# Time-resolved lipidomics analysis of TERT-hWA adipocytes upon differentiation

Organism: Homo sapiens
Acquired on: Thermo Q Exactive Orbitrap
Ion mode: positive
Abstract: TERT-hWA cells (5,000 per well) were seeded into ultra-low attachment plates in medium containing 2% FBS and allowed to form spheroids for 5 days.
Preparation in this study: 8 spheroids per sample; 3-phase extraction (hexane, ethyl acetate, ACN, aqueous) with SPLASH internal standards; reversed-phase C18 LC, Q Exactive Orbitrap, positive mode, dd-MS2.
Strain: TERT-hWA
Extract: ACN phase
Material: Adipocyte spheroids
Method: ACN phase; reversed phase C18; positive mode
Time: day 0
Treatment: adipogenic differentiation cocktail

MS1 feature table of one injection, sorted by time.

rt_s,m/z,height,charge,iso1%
100,418.8100,3.5e4,-,-
100,277.1625,3.1e4,-,-
100,350.2178,3.1e4,-,-
100,336.8517,3.0e4,-,-
100,420.8118,2.9e4,-,-
100,342.8285,2.8e4,-,-
100,472.8270,2.6e4,-,-
100,290.1350,2.4e4,-,-
103,288.2536,1.0e5,-,-
103,372.2746,8.1e4,-,-
103,425.1352,7.6e4,-,-
103,364.8106,6.5e4,-,-
103,477.0973,5.9e4,-,-
103,412.3063,5.1e4,-,-
103,298.2745,4.9e4,-,-
103,499.0787,3.7e4,-,-
103,300.8223,3.4e4,-,-
103,304.1758,3.2e4,-,-
103,291.2314,3.1e4,-,-
103,284.9614,2.6e4,-,-
103,390.2489,2.0e4,-,-
106,294.2643,1.4e5,-,-
106,343.2594,8.2e4,-,-
106,277.2378,8.0e4,-,-
106,310.2228,2.6e4,-,-
108,416.2681,1.4e5,-,-
108,489.3582,1.3e5,-,-
108,507.3700,1.2e5,-,-
108,576.4113,1.2e5,-,-
108,572.4375,6.8e4,-,-
108,616.4641,5.4e4,-,-
108,347.2561,3.9e4,-,-
108,368.3164,3.9e4,-,-
108,334.2743,3.9e4,-,-
108,426.3069,3.5e4,-,-
111,592.3733,1.5e5,-,-
111,368.2928,1.4e5,-,-
111,324.2534,1.0e5,-,-
111,577.4124,9.3e4,-,-
111,528.4114,7.1e4,-,-
111,430.8411,5.4e4,-,-
111,414.8684,4.5e4,-,-
111,338.2324,4.2e4,-,-
111,332.2586,3.7e4,-,-
111,790.5537,3.0e4,-,-
111,542.3250,2.7e4,-,-
111,486.7980,2.3e4,-,-
114,532.3849,1.4e5,-,-
114,342.1679,1.3e5,-,-
114,352.2485,1.1e5,-,-
114,864.6264,1.1e5,-,-
114,265.1437,9.9e4,-,-
114,400.1678,9.3e4,-,-
114,310.2016,8.9e4,-,-
114,380.2799,7.3e4,-,-
114,366.2641,5.8e4,-,-
114,362.8660,5.5e4,-,-
114,294.8785,3.3e4,-,-
114,550.8440,2.8e4,-,-
114,273.2211,2.6e4,-,-
114,375.0670,2.5e4,-,-
114,266.1966,2.1e4,-,-
114,276.2327,1.8e4,-,-
116,488.3588,1.4e5,-,-
116,255.2321,1.3e5,-,-
116,393.3092,1.3e5,-,-
116,304.8946,1.3e5,-,-
116,284.8701,1.2e5,-,-
116,262.8882,1.1e5,-,-
116,392.2648,1.0e5,-,-
116,281.1730,9.2e4,-,-
116,318.3005,9.1e4,-,-
116,484.3851,8.9e4,-,-
116,356.9098,7.0e4,-,-
116,702.5006,6.6e4,-,-
116,374.3269,5.8e4,-,-
116,276.2173,4.7e4,-,-
116,366.2276,4.2e4,-,-
116,310.8510,3.4e4,-,-
116,322.2733,3.0e4,-,-
116,339.2523,2.9e4,-,-
116,368.8098,2.6e4,-,-
116,456.3347,2.4e4,-,-
116,300.1808,2.1e4,-,-
119,320.2586,1.4e5,-,-
119,444.3320,1.1e5,-,-
119,440.3588,9.8e4,-,-
119,658.4744,9.2e4,-,-
121,396.3324,1.3e5,-,-
121,614.4480,1.2e5,-,-
121,400.3063,8.7e4,-,-
121,386.2905,5.2e4,-,-
121,476.3589,2.9e4,-,-
124,275.2373,1.4e5,-,-
124,398.2905,1.4e5,-,-
124,338.3055,1.0e5,-,-
124,372.3112,6.6e4,-,-
124,299.2007,3.4e4,-,-
124,366.3216,3.1e4,-,-
124,386.3270,3.0e4,-,-
124,446.8265,3.0e4,-,-
127,394.2590,1.3e5,-,-
127,371.1630,1.2e5,1,18
127,766.5316,8.2e4,-,-
127,370.1290,7.8e4,-,-
127,335.2793,7.0e4,-,-
127,468.3090,5.1e4,-,-
127,580.4165,3.9e4,2,65
127,356.3163,3.7e4,-,-
127,429.1218,3.6e4,-,-
127,381.3408,3.0e4,-,-
127,513.0950,2.7e4,-,-
127,340.2120,2.4e4,-,-
127,360.2383,2.2e4,-,-
127,390.2493,2.0e4,-,-
129,305.2689,1.2e5,-,-
129,340.2848,5.2e4,-,-
129,439.1507,5.1e4,-,-
129,317.2096,4.0e4,-,-
129,491.1126,3.4e4,-,-
129,507.1384,3.2e4,-,-
129,558.9049,2.8e4,-,-
129,351.2507,2.3e4,-,-
129,430.8540,2.1e4,-,-
132,401.2327,1.4e5,-,-
132,390.2854,1.3e5,-,-
132,418.2591,1.2e5,-,-
132,367.2095,8.6e4,-,-
132,362.2539,7.7e4,-,-
132,536.3908,6.2e4,2,48
132,602.4289,2.7e4,-,-
135,391.1077,6.4e4,-,-
135,466.3745,6.1e4,-,-
135,253.2162,6.1e4,-,-
135,514.3773,5.8e4,-,-
135,492.3644,5.2e4,-,-
135,374.2901,3.8e4,-,-
135,384.2748,3.5e4,-,-
135,382.8374,2.8e4,-,-
135,388.2546,2.7e4,-,-
135,273.8614,2.1e4,-,-
137,422.3481,1.6e5,-,-
137,258.2794,1.3e5,-,-
137,261.2427,1.2e5,-,-
137,551.3957,8.4e4,-,-
137,278.2693,7.6e4,-,-
137,340.2487,4.6e4,-,-
137,558.4029,4.4e4,-,-
137,370.3318,3.5e4,-,-
137,266.1389,2.5e4,-,-
140,288.9222,1.5e5,-,-
140,376.2847,1.3e5,-,-
140,314.3056,9.4e4,-,-
140,808.5421,9.1e4,-,-
140,313.2157,5.5e4,-,-
140,542.4271,4.7e4,-,-
140,283.8901,2.3e4,-,-
140,315.2726,2.3e4,-,-
143,507.3695,1.2e5,-,-
143,420.2598,1.1e5,-,-
143,494.3250,1.0e5,1,28
143,350.2904,1.0e5,-,-
143,480.3537,7.6e4,1,27
143,498.4006,5.7e4,-,-
143,492.8659,3.6e4,-,-
143,404.8202,3.5e4,-,-
143,355.2458,3.1e4,-,-
143,332.2433,2.4e4,-,-
143,537.1672,1.9e4,-,-
143,342.8287,1.8e4,-,-
145,485.3567,1.5e5,-,-
145,764.5161,1.2e5,-,-
145,544.3408,9.4e4,-,-
145,258.2431,5.4e4,-,-
145,334.2952,4.8e4,-,-
145,628.4634,4.7e4,-,-
145,394.2958,4.5e4,-,-
145,514.8782,3.7e4,-,-
145,372.3475,3.4e4,-,-
145,566.8141,2.6e4,-,-
148,463.3431,1.6e5,-,-
148,720.4899,9.6e4,-,-
148,530.4055,7.7e4,-,-
148,470.3509,5.4e4,2,49
148,454.3743,5.1e4,-,-
148,378.8386,3.5e4,-,-
148,323.2213,3.1e4,-,-
151,418.2955,9.2e4,-,-
151,584.4378,6.1e4,-,-
151,358.3681,5.2e4,-,-
151,498.8275,3.5e4,-,-
151,290.1348,2.6e4,-,-
151,296.8629,2.3e4,-,-
151,276.2325,1.9e4,-,-
151,308.2070,1.7e4,-,-
153,419.3170,1.6e5,-,-
153,820.5999,1.4e5,-,-
153,342.3005,9.4e4,-,-
153,520.3409,8.8e4,-,-
153,356.3890,7.1e4,-,-
153,336.2904,5.4e4,-,-
153,309.2041,4.9e4,-,-
153,412.3065,4.8e4,-,-
153,410.3482,4.3e4,-,-
153,293.2477,3.5e4,-,-
156,540.4115,1.0e5,-,-
156,397.2942,8.8e4,-,-
156,368.2800,7.2e4,-,-
156,376.3424,6.9e4,-,-
156,419.2775,5.8e4,-,-
156,340.2485,5.8e4,-,-
156,291.2314,3.5e4,-,-
156,318.1663,2.5e4,-,-
156,376.2336,2.2e4,-,-
156,295.1519,2.0e4,-,-
159,311.2198,8.1e4,-,-
159,341.2667,6.7e4,-,-
159,424.8975,6.3e4,-,-
159,366.3219,5.4e4,-,-
159,385.1785,4.1e4,-,-
159,790.5892,3.7e4,-,-
159,306.2643,3.0e4,-,-
159,368.3164,2.4e4,-,-
159,834.6156,2.4e4,-,-
161,496.3851,1.2e5,-,-
161,380.2799,9.7e4,-,-
161,375.2509,7.1e4,-,-
161,352.2483,6.5e4,-,-
161,285.2427,3.9e4,-,-
161,298.2456,2.5e4,-,-
161,302.2693,2.0e4,-,-
164,276.2618,2.6e4,-,-
164,307.1901,2.4e4,-,-
167,452.3585,1.5e5,-,-
167,703.5406,2.8e4,-,-
167,326.2547,2.2e4,-,-
169,450.3220,1.5e5,1,31
169,422.2905,9.4e4,-,-
169,576.3782,9.0e4,-,-
169,515.3846,6.4e4,-,-
169,298.3472,5.5e4,-,-
169,516.3894,4.7e4,-,-
169,405.2644,3.2e4,-,-
169,305.2454,2.9e4,-,-
169,329.3248,2.7e4,-,-
169,313.1621,2.1e4,-,-
172,452.3377,1.2e5,-,-
172,261.2428,1.1e5,-,-
172,278.2694,8.7e4,-,-
172,482.3705,4.9e4,-,-
172,472.3642,4.4e4,-,-
172,508.3420,4.1e4,-,-
172,318.2429,2.4e4,-,-
172,560.8728,2.4e4,-,-
172,260.1496,2.1e4,-,-
172,271.1697,1.9e4,-,-
172,297.2257,1.8e4,-,-
174,418.3535,4.0e4,-,-
174,395.2774,3.2e4,-,-
174,402.3223,2.7e4,-,-
174,390.2492,2.2e4,-,-
177,380.1991,9.0e4,-,-
177,385.1543,8.8e4,-,-
177,378.3007,5.0e4,-,-
177,746.5630,4.7e4,-,-
177,436.3639,3.3e4,-,-
177,428.3378,3.0e4,-,-
177,372.3110,1.9e4,-,-
180,394.3174,6.2e4,-,-
180,315.2320,3.5e4,-,-
180,384.3113,3.3e4,-,-
180,285.0637,2.8e4,-,-
180,619.4453,2.8e4,-,-
180,496.8267,2.7e4,-,-
180,505.8629,2.4e4,-,-
180,457.2778,2.3e4,-,-
180,620.7760,2.2e4,-,-
180,276.1810,2.1e4,-,-
180,426.8021,1.7e4,-,-
182,400.3427,9.9e4,-,-
182,702.5371,7.2e4,-,-
182,422.3481,4.4e4,-,-
182,330.2281,2.5e4,-,-
182,436.7976,2.4e4,-,-
182,468.3336,2.1e4,-,-
185,658.5109,1.1e5,1,39
185,421.3408,9.0e4,-,-
185,392.3370,5.7e4,-,-
188,428.3742,1.2e5,-,-
188,453.3412,3.9e4,-,-
188,400.1681,3.5e4,-,-
188,447.3473,2.9e4,-,-
188,514.8145,2.5e4,-,-
188,314.2326,2.4e4,-,-
190,418.2591,9.7e4,-,-
190,501.2643,8.0e4,-,-
190,401.2325,6.7e4,-,-
190,344.3162,4.5e4,-,-
190,432.7987,3.2e4,-,-
190,366.2641,3.1e4,-,-
193,376.1909,1.1e5,-,-
193,456.2304,9.8e4,-,-
193,560.4162,8.4e4,-,-
193,253.1425,2.0e4,-,-
193,332.2434,2.0e4,-,-
196,329.2452,1.2e5,-,-
196,320.2796,6.8e4,-,-
196,348.3109,5.6e4,-,-
196,360.2384,2.3e4,-,-
199,376.3187,1.1e5,-,-
199,399.3948,9.2e4,-,-
199,336.3262,7.4e4,-,-
199,342.3369,6.2e4,-,-
199,552.7887,4.0e4,-,-
199,446.2903,3.6e4,-,-
199,376.2336,2.6e4,-,-
199,340.2121,2.3e4,-,-
199,296.2072,2.1e4,-,-
201,687.3571,1.2e5,-,-
201,516.3906,1.1e5,-,-
201,755.3434,6.3e4,-,-
201,671.3306,5.8e4,-,-
201,518.3231,5.7e4,-,-
201,432.3692,5.7e4,-,-
201,290.2773,5.4e4,-,-
201,297.2791,5.0e4,-,-
201,649.3484,3.4e4,-,-
201,430.2653,3.2e4,-,-
201,566.8146,3.1e4,-,-
201,308.2071,2.4e4,-,-
201,408.2594,2.2e4,-,-
204,374.3032,1.6e5,-,-
204,397.3792,1.5e5,1,26
204,333.3001,1.5e5,1,20
204,483.4092,1.5e5,-,-
204,550.3756,1.4e5,-,-
204,529.4329,1.3e5,-,-
204,341.2663,9.4e4,-,-
204,567.3558,8.8e4,-,-
204,527.3868,8.5e4,-,-
204,609.3406,8.4e4,-,-
204,335.3351,7.6e4,-,-
204,427.2458,5.4e4,-,-
204,677.3271,5.0e4,-,-
204,544.3371,3.9e4,-,-
204,511.3889,3.5e4,-,-
204,310.2229,3.1e4,-,-
204,294.2642,3.0e4,-,-
207,409.2930,4.7e4,-,-
207,329.3610,3.9e4,-,-
207,287.1546,3.2e4,-,-
207,273.2212,3.0e4,-,-
207,332.8401,3.0e4,-,-
207,266.1390,2.2e4,-,-
209,509.3351,1.6e5,-,-
209,486.3463,1.5e5,-,-
209,466.4110,6.1e4,-,-
209,418.3165,5.2e4,-,-
209,356.3161,3.5e4,-,-
209,293.1962,2.8e4,-,-
209,313.2359,2.8e4,-,-
209,326.2538,2.1e4,-,-
212,472.3638,1.4e5,-,-
212,480.3092,1.4e5,-,-
212,311.2559,1.4e5,-,-
212,448.3637,7.9e4,-,-
212,254.2481,6.6e4,-,-
212,259.2056,4.6e4,-,-
212,375.0668,3.1e4,-,-
215,601.3354,1.5e5,-,-
215,422.3846,1.0e5,1,29
215,372.8822,9.0e4,-,-
215,618.3624,5.8e4,-,-
217,429.2618,1.0e5,-,-
217,614.3323,7.2e4,-,-
217,457.2778,2.6e4,-,-
217,272.9449,2.3e4,-,-
220,328.3577,1.6e5,-,-
220,526.3151,8.4e4,-,-
220,377.3265,6.3e4,-,-
220,389.2688,3.6e4,-,-
220,260.1495,2.6e4,-,-
220,253.1427,2.0e4,-,-
223,335.2219,1.4e5,-,-
223,428.3378,1.1e5,-,-
223,357.2040,8.9e4,-,-
223,804.6054,6.9e4,-,-
223,411.1724,5.2e4,-,-
223,539.3200,4.6e4,-,-
223,457.2337,3.3e4,-,-
225,666.4349,8.3e4,-,-
225,372.3478,2.4e4,-,-
228,578.3486,1.4e5,-,-
228,408.2595,2.5e4,-,-
228,268.1548,2.2e4,-,-
228,251.0004,2.2e4,-,-
228,436.3641,2.2e4,-,-
231,356.3527,7.0e4,-,-
231,436.2623,3.7e4,-,-
231,360.2384,2.3e4,-,-
